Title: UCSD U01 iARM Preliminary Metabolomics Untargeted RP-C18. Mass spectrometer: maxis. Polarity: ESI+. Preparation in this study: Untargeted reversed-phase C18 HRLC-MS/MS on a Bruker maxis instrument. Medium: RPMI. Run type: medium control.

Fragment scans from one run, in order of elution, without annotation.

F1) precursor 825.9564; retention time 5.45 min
MAIN PEAKS: 169.1322 227.1035 230.1161 244.1272 269.1493 344.1810 382.2309 455.2592 583.3198 725.4185

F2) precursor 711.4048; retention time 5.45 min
MAIN PEAKS: 199.1078 227.1020 229.1177 298.1748 344.1802 345.1813 397.2437 455.2662 496.3107 583.3199

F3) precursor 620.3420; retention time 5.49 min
MAIN PEAKS: 393.9698 413.9748 415.9732 455.9878 475.9926 477.9884 540.0052 558.0142
OTHER PEAKS: 329.9550 331.9523

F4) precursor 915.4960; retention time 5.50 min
MAIN PEAKS: 229.1546 261.1596 289.1540 383.2274 384.2307 386.2049 627.3492
OTHER PEAKS: 217.1329 628.3506 915.4923

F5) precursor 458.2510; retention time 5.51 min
MAIN PEAKS: 155.0819 162.0914 163.0962 217.1328 229.1536 245.1260 261.1589 262.1612 289.1539 290.1576

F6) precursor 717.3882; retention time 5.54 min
MAIN PEAKS: 169.1333 244.1275 245.1132 253.2222 310.1378 381.2105 409.2077 455.2626 508.2757 583.3236

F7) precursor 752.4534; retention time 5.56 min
MAIN PEAKS: 230.1129 283.1995 311.1953 312.1982 360.1904 424.2790 425.2811 523.3466 524.3483
OTHER PEAKS: 154.1579

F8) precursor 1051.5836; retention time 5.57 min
MAIN PEAKS: 245.1130 342.1797 455.2634 583.3214 584.3266 807.4776 827.4293 828.4296 1051.5826
OTHER PEAKS: 808.4774

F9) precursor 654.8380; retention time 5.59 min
MAIN PEAKS: 114.0929 171.1494 198.1108 213.1586 234.1331 241.1547 344.1805 455.2645 474.7421 475.2445

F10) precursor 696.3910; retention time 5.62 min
MAIN PEAKS: 138.1271 200.1376 217.1349 245.1136 285.1939 342.1769 360.1882 427.2636 472.2859 583.3232

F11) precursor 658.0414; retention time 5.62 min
MAIN PEAKS: 120.0838 211.1417 217.1322 245.1131 246.1151 342.1798 455.2618 486.2727 583.3209 584.3250

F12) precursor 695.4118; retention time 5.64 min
MAIN PEAKS: 138.1280 188.1434 229.1539 245.1134 285.1957 286.1760 313.1892 383.2269 598.3568 695.4112

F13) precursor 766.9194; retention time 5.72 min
MAIN PEAKS: 169.1322 227.1033 310.1343 342.1799 344.1810 381.2121 409.2067 455.2612 508.2746 583.3208

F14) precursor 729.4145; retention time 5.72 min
MAIN PEAKS: 155.1206 200.1400 227.1008 228.1301 229.1533 245.1318 342.1788 344.1783 455.2625 583.3247

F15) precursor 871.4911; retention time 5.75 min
MAIN PEAKS: 199.1088 226.1168 227.1002 344.1794 453.2435 527.2787 528.2857 583.3214 638.3470 653.3628

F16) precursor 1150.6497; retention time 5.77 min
MAIN PEAKS: 225.1590 344.1807 455.2637 583.3223 584.3260 807.4772 808.4793 926.4970 927.4990 1150.6511

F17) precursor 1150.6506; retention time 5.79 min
MAIN PEAKS: 225.1603 342.1812 455.2621 583.3231 584.3262 807.4749 808.4747 926.4943 927.5004 1150.6506

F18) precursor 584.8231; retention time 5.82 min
MAIN PEAKS: 133.0613 140.1437 155.0815 183.1487 213.0861 230.1130 245.1280 303.2054 331.2017 337.2222

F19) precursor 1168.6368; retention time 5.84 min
MAIN PEAKS: 331.1981 337.2266 365.2170 575.3206 594.3239 595.3195 609.3367 838.4529 839.4421 1168.6438

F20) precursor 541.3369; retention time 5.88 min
MAIN PEAKS: 138.1278 139.1306 188.1422 229.1544 283.1995 285.1949 286.2009 311.1943 313.1908 541.3354

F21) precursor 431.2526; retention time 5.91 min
MAIN PEAKS: 273.1577 369.2184 369.2516 370.2159 387.2278 388.2285 429.2711 431.2526
OTHER PEAKS: 199.0763 231.1091

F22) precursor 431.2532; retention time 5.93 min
MAIN PEAKS: 110.0707 128.8706 154.1577 199.0733 316.1648 369.2111 387.2255 388.2307 429.2719 431.2553

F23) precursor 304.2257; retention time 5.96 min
MAIN PEAKS: 132.0806 190.1587 204.1746 246.1469 304.2244
OTHER PEAKS: 133.0815 160.1098 161.1178 191.1628 212.1065

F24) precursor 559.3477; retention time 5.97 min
MAIN PEAKS: 136.0762 140.1456 204.1370 205.1412 229.1539 266.1730 303.2047 304.2089 475.7362
OTHER PEAKS: 244.1227

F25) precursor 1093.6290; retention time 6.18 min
MAIN PEAKS: 455.2635 583.3211 584.3255 827.4279 828.4330 829.4352 849.5175 850.5234 1093.6239
OTHER PEAKS: 267.2051

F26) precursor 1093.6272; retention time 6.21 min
MAIN PEAKS: 267.2055 455.2644 583.3245 584.3287 827.4286 828.4299 829.4307 849.5172 850.5274 1093.6300

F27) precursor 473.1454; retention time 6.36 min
MAIN PEAKS: 409.1736 410.1771 473.1459
OTHER PEAKS: 138.1302 181.0323 187.1031 205.1154 212.1992 281.2118 411.1833

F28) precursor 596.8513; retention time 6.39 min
MAIN PEAKS: 120.0812 140.1438 199.1079 227.1011 239.2104 267.2056 342.1786 344.1816 455.2646 583.3212

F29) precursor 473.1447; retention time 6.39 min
MAIN PEAKS: 190.1171 267.2224 305.6982 317.1846 386.9029 391.1374 409.1765 422.3515 471.1299 473.1443

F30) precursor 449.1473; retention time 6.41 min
MAIN PEAKS: 171.0428 199.0761 337.0222 393.0832 394.0821
OTHER PEAKS: 147.1162 175.0144 202.1623 245.1676 260.9888

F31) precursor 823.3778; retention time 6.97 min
MAIN PEAKS: 437.1914 438.1962 439.2024
OTHER PEAKS: 149.0210 155.1570 175.0354 322.0669 326.9910 492.2391 615.0049

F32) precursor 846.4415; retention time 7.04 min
MAIN PEAKS: 119.0858 135.0799 415.2087 437.1925
OTHER PEAKS: 120.0893 147.0652 281.1358 282.1390 416.2135 438.1926

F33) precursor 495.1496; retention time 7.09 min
MAIN PEAKS: 437.1920 438.1956 439.1904
OTHER PEAKS: 163.1387 167.0004 181.8276 203.0226 267.2416 428.1276 452.1942

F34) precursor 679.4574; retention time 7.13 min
MAIN PEAKS: 679.4590
OTHER PEAKS: 164.9324 208.9397 243.0773 260.0474 264.1863 291.2440 386.0243 437.1913 606.3197

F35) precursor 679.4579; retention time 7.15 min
MAIN PEAKS: 437.1872 679.4591
OTHER PEAKS: 140.9631 175.9544 179.1143 197.1262 260.7402 297.0501 406.9897 677.4474

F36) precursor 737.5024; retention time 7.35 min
MAIN PEAKS: 737.5007
OTHER PEAKS: 116.1100 146.0079 187.0298 208.1760 234.1389 265.1491 285.1191 428.7943 437.1956

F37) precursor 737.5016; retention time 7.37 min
MAIN PEAKS: 737.5025
OTHER PEAKS: 118.0977 178.1579 180.9228 253.2072 325.1532 407.9610 552.5131 676.4862 692.9078

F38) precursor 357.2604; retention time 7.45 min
MAIN PEAKS: 357.2614
OTHER PEAKS: 122.0710 123.1209 142.9471 186.0578 201.1321 228.9994 238.1363 296.2948 296.9338

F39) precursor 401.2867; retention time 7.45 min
MAIN PEAKS: 401.2871
OTHER PEAKS: 98.1255 139.1133 149.0866 171.1413 187.1522 217.0249 261.1579 296.2927 297.2951

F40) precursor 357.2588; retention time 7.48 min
MAIN PEAKS: 357.2599
OTHER PEAKS: 99.0690 124.1221 149.0672 162.0539 170.0378 176.1391 269.2498 283.1221 355.3425

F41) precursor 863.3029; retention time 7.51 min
MAIN PEAKS: 242.2834 243.2842 622.0284 623.0287
OTHER PEAKS: 371.1537 539.9963 560.5443 699.0226 741.3015 743.9397

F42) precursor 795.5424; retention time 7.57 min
MAIN PEAKS: 795.5439
OTHER PEAKS: 173.0790 175.1091 285.1125 350.8563 371.1635 415.8121 427.2111 437.1792 584.8196

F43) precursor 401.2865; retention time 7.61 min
MAIN PEAKS: 283.2605 401.2874
OTHER PEAKS: 98.0941 114.9349 141.0709 175.9256 190.9667 192.9565 221.0054 228.9754

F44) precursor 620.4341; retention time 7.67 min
MAIN PEAKS: 233.1903 331.9508 393.9699 413.9760 415.9713 455.9868 475.9925 477.9860 540.0053 558.0174

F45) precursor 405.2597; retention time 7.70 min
MAIN PEAKS: 405.2583
OTHER PEAKS: 93.0457 147.1186 202.1682 207.2192 221.1206 231.1917 294.1486 295.0392 361.2049

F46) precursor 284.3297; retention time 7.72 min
MAIN PEAKS: 284.3298
OTHER PEAKS: 109.1011 142.1283 149.9836 157.1028 179.0851 180.0788 244.1727 271.1069 282.2063

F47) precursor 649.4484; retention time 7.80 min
MAIN PEAKS: 649.4478
OTHER PEAKS: 101.0615 210.1051 216.1033 308.2688 321.2362 332.1879 371.1554 372.1710 537.6041

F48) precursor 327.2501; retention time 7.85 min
MAIN PEAKS: 157.1018 170.0973 186.2191 187.2207 327.2468
OTHER PEAKS: 93.0705 110.0770 140.0103 150.1369 239.8770

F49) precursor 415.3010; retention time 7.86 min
MAIN PEAKS: 415.3001
OTHER PEAKS: 95.0505 135.1166 146.0967 166.1152 177.1166 267.1282 324.3756 375.1880 413.2619

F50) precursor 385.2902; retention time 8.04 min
MAIN PEAKS: 385.2910
OTHER PEAKS: 83.0860 119.0111 150.1419 156.0820 167.0801 176.1445 217.1274 218.2038 227.1771

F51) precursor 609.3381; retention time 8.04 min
MAIN PEAKS: 609.3384
OTHER PEAKS: 109.1053 124.1110 152.0675 174.0821 373.1946 488.7437 545.0509 606.4326 607.4413

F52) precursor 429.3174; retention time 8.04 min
MAIN PEAKS: 380.3906 381.3902 429.3188
OTHER PEAKS: 122.0994 142.0643 193.0532 228.9465 315.1867 426.3815 427.3941

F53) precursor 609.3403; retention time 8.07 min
MAIN PEAKS: 609.3387
OTHER PEAKS: 139.0758 190.0515 239.1479 373.1963 456.2490 519.3479 519.4580 540.4519 607.3234

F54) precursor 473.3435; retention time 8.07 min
MAIN PEAKS: 133.0864 177.1125 473.3432
OTHER PEAKS: 89.0624 105.0714 245.9652 303.0383 333.1848 435.2235 471.3181

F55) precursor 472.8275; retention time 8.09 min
MAIN PEAKS: 89.0609 133.0848 144.0784 161.0709 177.1108 221.1381 261.1289 315.1739 325.3104 333.2068

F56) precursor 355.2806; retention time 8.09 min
MAIN PEAKS: 355.2801
OTHER PEAKS: 98.1058 133.1092 144.0090 170.9748 212.0922 230.1426 297.2351 298.2128 353.2547

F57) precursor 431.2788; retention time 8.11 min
MAIN PEAKS: 89.0616 133.0866 431.2773
OTHER PEAKS: 133.0656 177.1104 221.1373 287.1401 289.1603 382.4000 429.2801

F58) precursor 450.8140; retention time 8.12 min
MAIN PEAKS: 89.0662 133.0858 144.0759 144.0926 146.0966 194.1955 213.0111 262.2545 289.1580 437.2257

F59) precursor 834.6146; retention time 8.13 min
MAIN PEAKS: 89.0609 131.0691 133.0864 134.0890 177.1124 219.1196 221.1386 635.3839 636.3876 834.6067

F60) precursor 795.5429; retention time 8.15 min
MAIN PEAKS: 793.4940 795.5429
OTHER PEAKS: 133.0927 304.8267 326.0357 420.2301 431.8915 533.7028 663.4525 772.4354

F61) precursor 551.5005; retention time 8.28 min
MAIN PEAKS: 95.0869 96.0960 97.1022 109.1006 121.0714 132.9876 207.2095 526.3660 531.4911 551.4993

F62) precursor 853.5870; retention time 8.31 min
MAIN PEAKS: 851.5348 853.5856
OTHER PEAKS: 189.0687 199.9751 397.2356 551.5057 636.3965 762.8078 767.4777 782.6959

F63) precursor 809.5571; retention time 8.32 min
MAIN PEAKS: 809.5579
OTHER PEAKS: 107.0552 177.1143 178.1155 273.8601 277.0869 283.2696 471.3224 482.0121 695.1494

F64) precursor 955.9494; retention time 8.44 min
MAIN PEAKS: 581.2376 582.2408 637.3003 638.3021
OTHER PEAKS: 337.0207 393.0825 525.1747 583.2420 639.3054

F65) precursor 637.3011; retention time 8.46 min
MAIN PEAKS: 337.0203 393.0822 525.1750 581.2372 582.2405 637.2987
OTHER PEAKS: 147.1156 239.0443 469.1118 526.1775

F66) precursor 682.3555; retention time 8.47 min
MAIN PEAKS: 83.0509 495.2613 525.1710 526.1716 551.3211 581.2344 582.2370 607.3768 637.3047 638.3007

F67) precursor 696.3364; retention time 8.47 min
MAIN PEAKS: 393.0831 525.1730 581.2356 582.2390 637.2983 638.2981 659.2787
OTHER PEAKS: 337.0166 583.2454 639.2996

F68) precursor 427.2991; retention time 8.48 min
MAIN PEAKS: 427.2989
OTHER PEAKS: 147.1138 171.9836 192.0090 202.1609 338.0883 348.0800 377.0402 412.3099 425.2824

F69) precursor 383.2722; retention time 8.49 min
MAIN PEAKS: 383.2708
OTHER PEAKS: 89.0599 121.1023 151.0580 183.1771 225.1573 228.9014 282.1942 322.0289 329.0949

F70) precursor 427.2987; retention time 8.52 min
MAIN PEAKS: 427.2970
OTHER PEAKS: 109.0650 131.0908 158.0966 165.0705 192.1496 263.1838 288.2137 328.2842 425.2914

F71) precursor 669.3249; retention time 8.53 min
MAIN PEAKS: 181.0250 189.0290 283.1049 313.1157 369.1773 370.1829 557.2004 613.2619 614.2662 669.3245

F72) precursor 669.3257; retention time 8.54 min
MAIN PEAKS: 181.0236 189.0288 283.2591 313.1179 369.1786 370.1765 557.2045 613.2652 614.2667 622.0215

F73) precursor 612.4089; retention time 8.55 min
MAIN PEAKS: 610.3405 612.4048
OTHER PEAKS: 117.0909 283.2527 284.2588 310.3034 331.2084 346.7849 505.3242 609.3322

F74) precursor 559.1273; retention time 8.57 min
MAIN PEAKS: 223.0616 225.0547 226.0426 285.0017 300.0561 301.0583 301.2104 302.0585 356.0629 559.1260

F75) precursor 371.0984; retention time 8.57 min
MAIN PEAKS: 285.0057 368.4214 369.4253
OTHER PEAKS: 173.0284 177.1026 242.9893 266.9987 277.7444 283.0270 324.3153

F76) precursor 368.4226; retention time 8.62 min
MAIN PEAKS: 368.4226
OTHER PEAKS: 81.0742 100.1163 183.1812 196.1001 221.9841 284.1560 325.3317 331.2097 364.9617

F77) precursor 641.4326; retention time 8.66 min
MAIN PEAKS: 641.4311
OTHER PEAKS: 115.0755 117.0925 163.0219 165.0307 255.1531 331.2158 389.2388 447.2893 563.3765

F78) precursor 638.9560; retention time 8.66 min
MAIN PEAKS: 165.0316 175.1317 241.0572 337.0194 353.1860 354.1851 581.2399 581.2572 581.2697 637.3421

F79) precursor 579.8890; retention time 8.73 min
MAIN PEAKS: 87.0450 108.0699 119.0892 174.0696 381.2996 399.2325 417.2424 533.3334 559.3681 559.8529

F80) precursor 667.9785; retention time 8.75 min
MAIN PEAKS: 99.0813 117.0923 175.1349 176.1336 186.1234 233.1734 313.1970 389.2483 505.3306 622.0334

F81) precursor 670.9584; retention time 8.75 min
MAIN PEAKS: 670.9584
OTHER PEAKS: 117.0928 175.1331 233.1742 255.1552 487.3261 505.3348 621.4278 622.4150 669.4341

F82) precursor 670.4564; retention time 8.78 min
MAIN PEAKS: 670.4577
OTHER PEAKS: 117.0929 131.0740 198.8584 233.1783 313.2011 506.3455 536.9056 619.3977 623.0358

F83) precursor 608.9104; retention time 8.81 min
MAIN PEAKS: 87.0472 203.1301 233.1758 310.3107 341.1940 359.2041 475.2828 565.3716 588.3842 588.8898

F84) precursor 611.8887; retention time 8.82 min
MAIN PEAKS: 87.0477 310.3051 588.3830 609.3420 611.8889
OTHER PEAKS: 88.0471 282.2760 560.3654 588.8884 610.3439

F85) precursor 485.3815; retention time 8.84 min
MAIN PEAKS: 485.3825
OTHER PEAKS: 80.9493 111.0808 147.1202 161.0083 162.0442 190.9025 195.1724 272.9405 317.1670

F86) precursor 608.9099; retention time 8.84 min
MAIN PEAKS: 63.0473 87.0471 225.0417 282.2816 341.1829 355.0680 442.3222 565.5583 588.3830 588.8958

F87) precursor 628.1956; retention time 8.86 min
MAIN PEAKS: 223.0643 224.0641 225.0428 285.0096 286.0081 299.0617 355.0690 356.0705 357.0673 359.0294

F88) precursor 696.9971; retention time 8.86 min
MAIN PEAKS: 115.0763 117.0905 175.1331 291.2187 311.2936 313.1963 389.2478 505.3522 693.4542 694.4604

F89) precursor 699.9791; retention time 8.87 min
MAIN PEAKS: 699.9779
OTHER PEAKS: 115.0803 117.0914 175.1325 291.2176 311.2936 313.1971 447.2930 603.4053 698.4653

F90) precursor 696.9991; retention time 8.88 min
MAIN PEAKS: 115.0770 117.0923 132.1046 175.1340 215.1429 233.1721 291.2123 311.2923 389.2493 429.2763

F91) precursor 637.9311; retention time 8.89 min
MAIN PEAKS: 87.0461 117.0911 203.1269 204.1305 327.3335 341.1950 417.2482 591.3727 617.4102 617.9023

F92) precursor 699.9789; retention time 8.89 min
MAIN PEAKS: 311.2920 698.4656 699.9789
OTHER PEAKS: 117.0917 175.1347 309.2757 312.3036 389.2487 460.2034 563.3835

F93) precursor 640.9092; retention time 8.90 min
MAIN PEAKS: 87.0462 359.2038 417.2445 617.4034 617.9140 640.9112
OTHER PEAKS: 175.1340 371.2462 475.2853 618.4253

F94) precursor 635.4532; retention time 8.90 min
MAIN PEAKS: 87.0464 95.0915 117.0949 175.1328 233.1738 311.2926 311.3172 329.2425 590.6243 633.5534

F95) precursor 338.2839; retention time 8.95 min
MAIN PEAKS: 134.0966 256.2659 257.2722 338.2832
OTHER PEAKS: 91.0548 103.0560 119.0765 149.1380 267.1993 320.1765

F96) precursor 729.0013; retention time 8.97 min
MAIN PEAKS: 729.0006
OTHER PEAKS: 117.0919 175.1315 186.1257 215.1430 233.1769 313.1974 553.5024 679.4632 727.4802

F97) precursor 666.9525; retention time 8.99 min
MAIN PEAKS: 87.0456 117.0926 145.0845 203.1243 319.2093 591.3729 622.0322 646.4290 646.9311 647.4264

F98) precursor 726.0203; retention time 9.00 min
MAIN PEAKS: 115.0767 117.0914 157.1048 175.1330 233.1753 313.1992 331.2085 487.3149 551.5042 552.5010

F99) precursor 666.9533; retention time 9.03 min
MAIN PEAKS: 87.0443 203.1278 233.1744 341.1912 359.2049 413.9789 622.0262 646.4269 646.9279 664.4604

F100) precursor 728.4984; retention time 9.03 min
MAIN PEAKS: 728.4973
OTHER PEAKS: 109.0993 117.0927 157.1223 389.2511 446.7119 563.3798 621.4228 679.4624 680.4649
